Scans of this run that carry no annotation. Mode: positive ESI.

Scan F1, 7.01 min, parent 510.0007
[
- 181.032|39
- 185.107|38
- 222.078|34
- 239.238|100
- 259.159|33
- 273.250|30
- 286.115|33
- 296.098|31
- 313.277|86
- 314.275|91
- 319.177|34
- 325.207|46
- 341.205|41
- 389.184|36
- 424.665|33
- 454.203|31
- 495.305|42
- 507.336|32
]

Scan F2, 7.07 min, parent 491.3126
[
- 174.134|12
- 176.152|9
- 192.143|11
- 201.160|10
- 202.138|15
- 207.176|20
- 219.028|10
- 233.056|9
- 237.091|9
- 250.166|12
- 259.198|10
- 271.244|11
- 285.238|10
- 289.143|10
- 309.215|11
- 364.233|14
- 403.280|10
- 491.316|100
]

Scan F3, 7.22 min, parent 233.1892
[
- 199.152|11
- 201.130|13
- 217.157|69
- 218.168|38
- 233.187|100
]

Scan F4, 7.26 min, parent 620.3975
[
- 203.175|20
- 268.084|18
- 298.196|25
- 301.213|38
- 327.234|20
- 329.691|31
- 341.209|100
- 341.293|19
- 357.176|25
- 375.183|27
- 375.321|20
- 433.140|18
- 438.361|29
- 513.030|19
- 523.350|19
- 540.004|22
- 595.376|35
- 618.447|28
]

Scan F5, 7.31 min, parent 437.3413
[
- 173.133|38
- 183.118|30
- 185.128|40
- 187.146|32
- 189.163|100
- 201.164|69
- 203.176|98
- 204.181|24
- 215.180|83
- 241.195|31
- 253.193|54
- 255.209|75
- 285.183|38
- 295.245|51
- 301.210|29
- 391.328|41
- 392.328|26
- 437.337|67
]

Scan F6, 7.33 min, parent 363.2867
[
- 181.085|7
- 189.167|14
- 204.021|10
- 215.177|10
- 221.117|6
- 225.054|7
- 245.149|9
- 253.198|7
- 258.148|10
- 263.094|5
- 270.207|11
- 275.197|6
- 289.116|9
- 299.187|5
- 302.189|6
- 325.205|7
- 361.313|7
- 363.289|100
]

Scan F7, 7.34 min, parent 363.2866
[
- 181.015|14
- 201.076|20
- 227.106|13
- 230.195|10
- 248.019|10
- 249.077|15
- 261.099|12
- 263.079|11
- 284.293|21
- 292.198|19
- 341.674|5
- 344.719|6
- 361.170|14
- 363.287|100
]

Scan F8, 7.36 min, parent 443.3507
[
- 173.144|21
- 187.145|44
- 203.145|19
- 215.183|19
- 216.178|21
- 233.187|28
- 244.073|22
- 253.191|27
- 269.225|33
- 283.269|52
- 299.110|20
- 327.108|22
- 340.323|28
- 341.326|22
- 349.293|22
- 355.299|23
- 365.322|21
- 443.347|100
]

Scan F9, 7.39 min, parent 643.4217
[
- 173.080|15
- 191.176|15
- 233.154|100
- 270.122|12
- 279.137|16
- 301.209|13
- 340.251|12
- 367.174|14
- 407.272|12
- 423.322|24
- 438.349|12
- 453.333|23
- 483.228|18
- 488.804|15
- 551.366|14
- 586.646|13
- 597.379|13
- 641.422|16
]

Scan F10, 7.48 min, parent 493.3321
[
- 187.008|61
- 190.128|72
- 193.082|74
- 194.083|64
- 223.120|100
- 225.126|61
- 227.108|61
- 253.158|69
- 258.166|60
- 258.227|62
- 266.199|76
- 303.301|59
- 324.186|66
- 336.727|89
- 345.193|61
- 353.242|86
- 388.324|63
- 479.254|59
]

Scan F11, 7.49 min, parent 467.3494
[
- 211.143|15
- 213.169|14
- 248.242|16
- 267.176|13
- 287.201|16
- 295.227|12
- 299.175|14
- 321.282|14
- 331.205|17
- 371.289|12
- 381.171|17
- 385.306|20
- 395.331|13
- 405.179|15
- 433.312|14
- 451.203|18
- 465.331|21
- 467.345|100
]

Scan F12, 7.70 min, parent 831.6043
[
- 184.072|35
- 271.130|5
- 291.160|4
- 333.171|5
- 349.254|5
- 377.267|100
- 378.267|20
- 381.290|7
- 437.340|4
- 477.340|15
- 478.341|15
- 479.306|7
- 479.350|7
- 504.146|4
- 507.295|5
- 812.535|6
- 827.488|5
- 829.473|6
]

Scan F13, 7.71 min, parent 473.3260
[
- 187.143|20
- 193.158|22
- 201.130|20
- 203.182|27
- 215.140|22
- 219.175|19
- 227.182|19
- 231.140|21
- 233.140|26
- 253.120|24
- 269.152|29
- 282.170|21
- 283.210|19
- 373.269|34
- 410.313|21
- 456.356|100
- 457.363|32
- 458.371|27
]

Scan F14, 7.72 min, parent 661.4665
[
- 173.138|13
- 189.161|100
- 191.178|13
- 195.187|13
- 217.158|51
- 235.167|90
- 245.164|16
- 263.155|13
- 269.186|16
- 317.204|14
- 351.300|19
- 352.277|16
- 369.312|34
- 387.322|13
- 411.355|26
- 427.342|14
- 437.334|13
- 659.442|15
]

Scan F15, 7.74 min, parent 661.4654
[
- 189.161|51
- 190.167|43
- 217.161|85
- 223.167|34
- 235.167|47
- 249.188|34
- 333.294|39
- 341.173|77
- 351.298|49
- 352.285|45
- 369.313|58
- 377.199|99
- 395.209|100
- 396.220|46
- 437.336|39
- 475.323|35
- 643.398|38
- 659.417|45
]

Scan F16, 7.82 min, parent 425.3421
[
- 174.141|14
- 187.146|14
- 191.139|27
- 199.150|15
- 203.144|46
- 205.157|42
- 207.178|14
- 213.086|14
- 229.095|15
- 237.125|14
- 255.217|15
- 263.180|15
- 268.184|16
- 351.312|14
- 407.329|70
- 408.321|28
- 423.339|14
- 425.337|100
]

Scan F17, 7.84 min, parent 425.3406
[
- 178.102|15
- 185.131|16
- 187.148|17
- 201.167|16
- 203.179|22
- 206.168|20
- 215.178|29
- 217.156|19
- 229.194|16
- 255.211|16
- 269.225|25
- 279.351|14
- 305.198|22
- 309.170|16
- 389.319|25
- 407.328|34
- 408.294|14
- 425.346|100
]

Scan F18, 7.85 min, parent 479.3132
[
- 207.031|4
- 211.112|5
- 223.064|9
- 224.129|5
- 225.039|15
- 229.125|4
- 266.998|6
- 281.054|8
- 282.050|5
- 285.010|5
- 299.059|19
- 301.052|5
- 307.121|5
- 327.199|4
- 435.328|7
- 436.321|5
- 477.333|13
- 479.313|100
]

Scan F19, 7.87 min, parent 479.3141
[
- 203.180|12
- 207.035|15
- 208.218|15
- 219.095|13
- 225.043|40
- 226.040|14
- 304.278|12
- 308.112|20
- 335.247|13
- 380.362|12
- 395.042|17
- 395.250|19
- 413.346|12
- 447.333|13
- 460.028|13
- 476.319|13
- 477.330|41
- 479.311|100
]

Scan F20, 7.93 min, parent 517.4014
[
- 181.121|28
- 189.162|48
- 191.179|65
- 203.179|84
- 204.181|26
- 205.196|36
- 206.201|25
- 207.175|35
- 217.186|45
- 221.186|27
- 223.167|23
- 247.168|35
- 249.187|39
- 277.219|35
- 393.349|45
- 411.361|100
- 413.366|29
- 479.346|59
]

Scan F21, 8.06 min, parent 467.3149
[
- 173.172|11
- 195.103|13
- 219.176|11
- 229.153|10
- 258.222|11
- 287.100|11
- 311.297|88
- 315.226|10
- 328.327|15
- 368.354|100
- 369.357|26
- 403.378|12
- 407.297|20
- 407.386|10
- 425.253|11
- 449.307|14
- 465.329|71
- 467.312|87
]

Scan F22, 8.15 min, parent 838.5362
[
- 184.072|5
- 384.188|4
- 457.363|2
- 475.328|2
- 477.334|100
- 478.337|28
- 479.349|15
- 480.354|5
- 495.344|3
- 575.511|2
- 808.004|4
- 835.503|2
- 835.557|2
- 836.036|4
]

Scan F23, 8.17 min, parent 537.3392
[
- 219.177|2
- 317.285|3
- 335.289|6
- 336.295|3
- 357.274|16
- 358.282|5
- 417.297|100
- 418.301|28
- 477.318|36
- 478.322|11
- 534.337|3
- 535.336|7
- 537.334|38
]

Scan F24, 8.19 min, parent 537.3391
[
- 195.143|3
- 204.109|3
- 209.152|4
- 223.168|6
- 227.187|3
- 312.271|3
- 335.295|14
- 336.308|3
- 357.280|16
- 358.280|6
- 365.208|3
- 417.296|100
- 418.298|11
- 419.299|7
- 477.316|61
- 478.316|19
- 534.329|5
- 537.340|41
]

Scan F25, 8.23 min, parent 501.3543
[
- 181.124|16
- 182.121|8
- 186.147|9
- 236.128|8
- 241.158|10
- 253.179|10
- 325.242|9
- 364.231|9
- 383.322|9
- 409.105|9
- 441.373|9
- 461.290|9
- 470.342|8
- 483.336|9
- 486.315|12
- 499.336|23
- 499.386|14
- 501.354|100
]

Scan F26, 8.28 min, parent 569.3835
[
- 179.116|7
- 189.163|7
- 209.132|7
- 217.118|8
- 233.180|8
- 234.148|14
- 235.153|11
- 245.222|7
- 274.196|7
- 368.356|7
- 383.298|7
- 405.349|7
- 437.341|96
- 438.345|70
- 439.355|19
- 471.377|7
- 536.376|7
- 567.422|100
]

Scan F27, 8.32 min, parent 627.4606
[
- 189.160|4
- 215.178|4
- 289.217|4
- 295.242|4
- 313.212|5
- 403.338|5
- 407.331|4
- 413.344|13
- 421.343|9
- 422.351|4
- 423.325|4
- 437.342|8
- 439.357|100
- 440.360|39
- 441.357|7
- 453.335|6
- 624.386|4
- 625.431|7
]

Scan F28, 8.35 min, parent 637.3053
[
- 337.025|25
- 338.027|4
- 393.085|37
- 394.091|4
- 469.119|7
- 525.180|49
- 526.183|15
- 550.261|4
- 551.260|4
- 552.273|21
- 553.274|6
- 581.241|100
- 582.248|30
- 583.252|8
- 607.258|4
- 635.274|4
- 635.423|4
- 637.309|9
]

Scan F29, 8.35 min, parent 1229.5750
[
- 593.275|100
- 594.278|47
- 595.280|12
]

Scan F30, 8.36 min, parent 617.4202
[
- 177.160|14
- 202.132|12
- 211.146|19
- 243.167|16
- 253.193|44
- 255.204|17
- 299.197|100
- 300.203|24
- 317.207|17
- 318.206|12
- 351.161|14
- 439.364|12
- 475.263|12
- 539.236|61
- 540.235|22
- 587.424|12
- 601.465|12
- 615.367|18
]

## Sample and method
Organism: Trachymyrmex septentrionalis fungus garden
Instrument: maXis
Extract: dichloromethane/methanol
Method: C18 reversed phase, ESI, maXis Q-TOF
Material: fungus garden
Data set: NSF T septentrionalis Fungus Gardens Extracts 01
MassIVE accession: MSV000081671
